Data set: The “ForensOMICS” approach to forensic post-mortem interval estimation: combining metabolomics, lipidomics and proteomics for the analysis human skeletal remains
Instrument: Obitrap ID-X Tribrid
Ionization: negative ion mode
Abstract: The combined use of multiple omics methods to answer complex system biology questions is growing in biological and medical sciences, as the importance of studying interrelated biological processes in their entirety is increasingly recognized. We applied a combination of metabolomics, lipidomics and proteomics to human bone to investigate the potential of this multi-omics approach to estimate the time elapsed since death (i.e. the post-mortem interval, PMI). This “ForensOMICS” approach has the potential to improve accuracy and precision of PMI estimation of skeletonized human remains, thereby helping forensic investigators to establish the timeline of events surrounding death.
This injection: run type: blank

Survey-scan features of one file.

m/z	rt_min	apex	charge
898.747	1.83	7.5e4	-
551.111	1.83	6.7e4	-
1080.779	1.83	6.1e4	-
559.023	1.83	5.5e4	-
485.082	1.83	5.2e4	-
386.938	1.83	5.1e4	-
801.347	1.83	4.3e4	-
687.086	1.83	4.3e4	-
689.044	1.83	4.3e4	-
384.934	1.83	1.7e6	-
400.907	1.83	7.2e5	-
458.877	1.83	2.1e5	1
678.812	1.83	1.5e5	1
469.108	1.83	1.5e5	1
474.851	1.83	1.4e5	-
944.805	1.83	1.3e5	-
415.137	1.83	1.1e5	1
950.760	1.83	1.1e5	-
406.864	1.83	1.1e5	-
766.851	1.83	9.0e4	-
605.083	1.83	8.9e4	-
463.325	1.83	8.0e4	1
515.129	1.83	7.2e4	-
433.126	1.83	6.3e4	-
976.754	1.83	5.6e4	-
689.836	1.83	5.5e4	-
619.098	1.83	5.3e4	-
402.906	1.83	5.3e4	-
793.860	1.83	4.2e4	-
520.908	1.83	1.5e6	-
588.895	1.83	1.2e6	1
536.882	1.83	1.1e6	1
604.869	1.83	1.0e6	1
740.844	1.83	5.9e5	1
808.831	1.83	3.8e5	-
379.154	1.83	2.3e5	-
594.851	1.83	1.5e5	-
365.139	1.83	1.3e5	1
673.860	1.83	1.3e5	-
353.199	1.83	1.2e5	1
706.850	1.83	1.1e5	-
782.827	1.83	9.4e4	-
966.734	1.83	8.0e4	-
535.365	1.83	7.9e4	-
762.773	1.83	7.8e4	-
622.842	1.83	7.3e4	-
454.925	1.83	6.4e4	-
690.830	1.83	6.1e4	-
842.824	1.83	5.8e4	-
558.812	1.83	5.6e4	-
711.506	1.83	5.3e4	-
877.821	1.83	5.0e4	-
621.848	1.83	4.8e4	-
727.846	1.83	4.7e4	-
569.100	1.83	4.1e4	-
468.895	1.84	1.1e6	1
390.890	1.84	2.4e5	-
421.278	1.84	2.3e5	-
824.805	1.84	2.0e5	-
610.825	1.84	1.7e5	1
416.881	1.84	1.6e5	-
704.806	1.84	9.9e4	-
621.057	1.84	6.0e4	-
986.785	1.84	5.9e4	1
693.853	1.84	5.7e4	-
375.273	1.84	5.0e4	-
756.818	1.84	3.1e5	-
484.869	1.84	2.9e5	-
908.767	1.84	6.0e4	-
374.905	1.84	5.5e4	-
514.891	1.84	4.4e4	-
882.773	1.84	1.3e5	-
385.937	1.84	1.3e5	-
674.857	1.84	8.0e4	-
1028.766	1.84	7.2e4	-
809.835	1.84	6.3e4	-
748.831	1.84	6.2e4	1
553.069	1.84	4.7e4	-
672.856	1.85	7.6e5	-
620.843	1.85	4.3e5	-
876.818	1.85	2.3e5	-
453.924	1.85	1.6e5	-
814.786	1.85	1.6e5	-
470.894	1.85	1.0e5	-
554.855	1.85	7.4e4	-
701.840	1.85	6.7e4	-
741.347	1.85	5.5e4	-
845.801	1.85	5.2e4	-
743.821	1.85	4.9e4	-
378.916	1.85	4.9e4	-
757.031	1.85	4.7e4	-
825.810	1.85	4.5e4	-
638.863	1.85	4.5e4	-
552.856	1.85	3.5e5	-
774.837	1.85	7.7e4	-
694.786	1.85	7.0e4	-
401.911	1.85	6.0e4	-
735.834	1.85	5.6e4	2
837.814	1.85	5.4e4	-
1096.753	1.85	5.1e4	-
680.844	1.85	5.0e4	-
777.814	1.85	4.7e4	-
1148.766	1.85	4.6e4	-
659.859	1.85	4.4e4	-
790.812	1.85	4.4e4	-
688.831	1.86	3.3e5	-
892.792	1.86	1.6e5	1
746.799	1.86	1.2e5	1
772.793	1.86	1.0e5	1
636.818	1.86	9.8e4	-
850.813	1.86	6.9e4	-
918.799	1.86	6.1e4	-
486.868	1.86	5.9e4	-
816.818	1.86	5.9e4	-
626.799	1.86	5.7e4	-
500.843	1.86	5.4e4	-
819.795	1.86	5.2e4	-
709.827	1.86	5.1e4	-
960.778	1.86	9.4e4	-
840.780	1.86	8.3e4	-
830.760	1.86	7.3e4	-
758.818	1.86	7.3e4	-
757.822	1.86	5.6e4	-
568.830	1.86	6.6e4	-
884.806	1.86	5.9e4	-
1034.722	1.87	4.9e4	-
361.165	1.91	5.2e4	-
397.225	1.91	1.2e5	1
485.278	1.91	6.3e4	-
441.250	1.92	7.7e4	-
375.051	1.92	6.1e4	-
395.242	1.92	1.4e5	-
529.145	1.92	4.8e4	-
393.170	1.93	1.4e5	1
772.483	1.94	7.1e4	-
511.078	1.94	4.8e4	1
447.062	1.95	2.1e5	1
433.010	1.95	4.2e4	-
389.075	1.95	5.7e4	1
367.214	1.96	1.6e5	1
461.157	1.96	5.1e4	-
371.064	1.96	2.9e5	1
411.240	1.96	1.3e5	1
375.023	1.96	6.9e4	-
579.065	1.96	4.7e4	-
439.352	1.98	5.1e4	-
387.285	1.99	4.2e4	-
455.267	1.99	8.1e4	1
499.293	1.99	6.0e4	-
421.028	2.00	5.6e4	1
736.776	2.00	4.6e4	-
489.276	2.02	1.9e6	1
485.067	2.02	4.2e4	-
521.081	2.02	1.2e5	-
407.185	2.02	5.9e4	1
381.230	2.03	5.6e4	-
585.097	2.03	8.1e4	1
653.084	2.03	6.6e4	1
509.099	2.04	1.0e5	1
463.093	2.04	5.9e4	-
522.081	2.04	5.8e4	-
497.026	2.04	4.7e4	-
445.083	2.05	8.2e4	-
615.009	2.06	7.7e4	1
507.029	2.06	6.2e4	-
577.086	2.06	5.1e4	1
526.089	2.06	4.6e4	-
581.047	2.08	4.9e4	-
473.281	2.09	4.7e5	1
431.031	2.11	5.2e4	-
613.109	2.12	5.7e4	1
553.125	2.13	4.7e4	-
489.276	2.14	1.7e6	1
668.791	2.15	5.1e4	-
727.102	2.18	7.2e4	-
495.047	2.18	4.5e4	1
373.043	2.19	2.3e5	-
651.105	2.19	7.9e4	1
537.112	2.19	5.1e4	1
728.103	2.19	4.7e4	-
660.116	2.19	5.6e4	-
584.118	2.19	5.2e4	-
601.108	2.19	4.5e4	1
573.088	2.20	5.4e4	-
375.041	2.20	4.6e4	-
374.044	2.20	6.3e4	-
583.117	2.21	9.2e4	-
600.107	2.21	7.4e4	-
659.115	2.22	9.3e4	-
420.049	2.22	9.3e4	-
661.114	2.22	4.3e4	-
421.046	2.23	4.9e4	-
419.049	2.25	2.8e5	-
521.081	2.27	4.5e4	-
627.143	2.28	6.0e4	-
687.128	2.35	5.7e4	-
802.121	2.35	5.3e4	-
688.129	2.35	4.3e4	-
600.807	2.35	4.8e4	-
507.119	2.36	1.9e5	1
401.141	2.36	1.2e5	1
497.091	2.36	1.0e5	1
647.107	2.39	7.9e4	1
674.126	2.40	8.6e4	1
726.124	2.41	4.2e4	1
532.821	2.41	4.8e4	-
702.427	2.42	7.2e4	-
725.123	2.42	5.9e4	-
396.846	2.42	4.8e4	-
447.062	2.42	1.9e5	1
655.419	2.42	9.2e4	1
734.135	2.42	6.8e4	-
718.415	2.42	6.7e4	1
801.121	2.42	6.0e4	-
657.136	2.43	1.1e5	1
701.424	2.43	1.5e5	-
691.396	2.44	1.2e5	1
735.133	2.44	5.0e4	-
653.403	2.44	4.6e4	-
733.134	2.45	8.7e4	-
494.068	2.47	4.4e4	-
493.068	2.48	1.3e5	-
464.834	2.50	5.2e4	-
505.210	2.52	4.5e4	1
701.162	2.53	4.6e4	-
416.373	2.55	4.4e4	1
553.034	2.57	4.6e4	-
598.128	2.63	9.4e4	-
521.081	2.63	4.2e4	-
571.109	2.63	2.0e5	1
581.138	2.65	4.7e5	1
599.129	2.65	4.1e4	-
574.107	2.65	5.2e4	-
723.124	2.67	4.7e4	1
485.067	2.67	4.3e4	1
748.144	2.71	6.9e4	-
749.145	2.72	5.1e4	-
731.154	2.73	8.9e4	1
799.141	2.75	4.5e4	-
733.154	2.75	4.5e4	1
807.152	2.76	7.9e4	1
875.139	2.76	4.9e4	1
521.081	2.82	5.2e4	1
730.328	2.85	4.1e4	-
567.086	2.87	4.4e4	-
659.400	2.87	1.2e5	-
451.309	2.87	6.5e4	-
373.043	2.87	6.5e4	1
369.084	2.87	4.3e4	-
773.485	2.87	4.2e4	-
641.374	2.88	8.6e4	1
477.156	2.88	4.3e4	-
683.420	2.88	8.4e4	-
511.174	2.88	6.4e4	1
494.359	2.88	5.7e4	-
772.374	2.88	4.6e4	-
660.399	2.88	4.9e4	-
775.180	2.89	6.1e4	1
684.423	2.89	4.2e4	1
600.373	2.90	4.3e4	-
688.389	2.90	5.0e4	-
727.387	2.90	4.4e4	-
448.849	2.92	5.4e4	-
380.861	2.92	4.8e4	-
672.147	3.01	2.6e5	-
723.144	3.01	4.5e4	-
674.146	3.02	1.1e5	1
656.158	3.02	5.3e5	-
657.156	3.03	3.9e5	1
645.128	3.03	2.9e5	1
673.148	3.03	1.4e5	-
649.124	3.03	5.5e4	-
655.157	3.03	9.4e5	-
795.144	3.06	4.9e4	-
822.163	3.07	5.3e4	1
796.145	3.07	4.2e4	-
807.172	3.16	5.1e4	1
805.173	3.16	7.6e4	-
806.174	3.17	5.0e4	-
881.170	3.18	5.1e4	1
521.383	3.32	4.7e4	1
677.432	3.35	9.0e4	1
772.374	3.46	4.2e4	-
675.387	3.47	7.5e4	1
633.341	3.48	5.2e4	-
806.623	3.48	4.3e4	1
516.836	3.49	5.1e4	-
798.164	3.52	4.4e4	-
729.175	3.54	1.1e6	1
734.172	3.54	4.6e4	-
719.147	3.55	3.2e5	1
746.166	3.55	4.4e5	1
722.145	3.55	1.4e5	1
733.173	3.55	1.2e5	-
387.095	3.55	7.4e4	-
797.162	3.55	6.1e4	-
444.222	3.59	7.9e4	-
429.230	3.60	1.3e5	-
763.460	3.60	4.8e4	-
417.203	3.61	6.4e5	1
427.232	3.61	2.1e6	1
495.220	3.61	1.6e5	1
381.227	3.61	1.4e5	1
466.243	3.61	7.1e4	-
871.161	3.63	4.4e4	-
913.580	3.64	4.6e4	-
962.604	3.71	1.2e5	1
979.594	3.71	5.0e4	1
951.572	3.72	1.0e5	-
953.573	3.73	5.0e4	1
961.600	3.73	1.8e5	-
978.591	3.73	8.2e4	-
915.594	3.73	5.6e4	-
879.191	3.73	5.5e4	1
952.575	3.74	6.1e4	-
401.924	3.92	4.5e4	-
466.301	4.06	9.5e4	-
425.304	4.06	5.7e4	1
824.182	4.25	7.7e4	-
820.184	4.25	5.7e5	-
872.182	4.25	6.4e4	-
804.195	4.26	8.1e5	-
793.165	4.26	3.0e5	1
796.164	4.26	1.6e5	1
808.191	4.26	6.5e4	-
821.185	4.26	3.8e5	1
871.180	4.26	6.8e4	-
803.194	4.27	1.2e6	-
805.193	4.27	6.8e5	1
795.163	4.27	2.9e5	-
873.180	4.27	5.3e4	1
394.261	4.45	2.5e5	-
584.823	4.54	5.1e4	-
1029.207	4.55	4.1e4	-
727.387	4.60	4.8e4	-
395.264	4.64	6.3e4	-
361.124	4.90	5.9e4	-
472.238	4.93	4.5e4	-
606.322	4.98	4.3e4	-
469.911	5.15	4.9e4	-
991.189	5.19	4.7e4	1
877.212	5.19	1.0e6	1
881.210	5.19	1.8e5	-
945.198	5.19	8.3e4	-
894.202	5.20	4.9e5	1
867.183	5.20	3.2e5	1
880.211	5.20	3.6e5	-
898.200	5.20	9.4e4	1
946.199	5.21	6.7e4	-
882.209	5.22	7.3e4	-
947.198	5.22	7.6e4	1
1191.765	5.45	4.3e4	1
509.350	5.75	1.1e5	-
651.566	5.85	4.6e4	-
572.430	5.86	5.3e5	1
508.348	5.90	2.9e5	-
412.121	5.99	1.2e5	-
1066.209	6.12	6.0e4	-
1020.218	6.13	1.0e5	-
1067.207	6.13	6.3e4	1
941.202	6.14	3.4e5	-
1065.208	6.14	6.3e4	-
951.230	6.14	1.3e6	1
968.220	6.14	4.5e5	1
943.200	6.14	3.7e5	1
1019.217	6.14	1.2e5	-
990.242	6.14	4.2e4	1
942.202	6.15	3.1e5	-
1021.217	6.15	8.8e4	1
992.241	6.15	4.3e4	-
684.338	6.33	6.6e4	-
1173.755	6.40	1.3e5	1
747.563	6.44	5.0e4	-
1238.766	6.48	5.8e4	-
1175.771	6.48	2.9e5	1
1221.777	6.48	2.8e5	1
1211.749	6.48	1.2e5	1
445.220	6.50	5.7e4	-
577.445	6.57	7.1e4	1
534.282	6.66	4.5e4	-
617.353	6.71	1.0e5	-
772.374	6.74	4.8e4	-
727.388	6.74	5.7e4	-
456.251	6.75	4.6e4	-
536.197	6.76	4.4e4	-
545.314	6.76	5.8e4	1
1025.249	6.92	1.3e6	1
1093.236	6.92	1.4e5	1
1031.245	6.92	7.4e4	-
1140.227	6.92	6.7e4	1
1065.261	6.92	4.5e4	-
1045.238	6.92	1.7e5	1
1096.235	6.92	7.2e4	1
1018.219	6.92	2.7e5	1
1030.246	6.93	1.6e5	-
1095.235	6.93	1.2e5	-
1042.239	6.93	3.3e5	1
1015.220	6.93	3.3e5	1
1139.226	6.93	8.0e4	-
1066.260	6.93	4.3e4	1
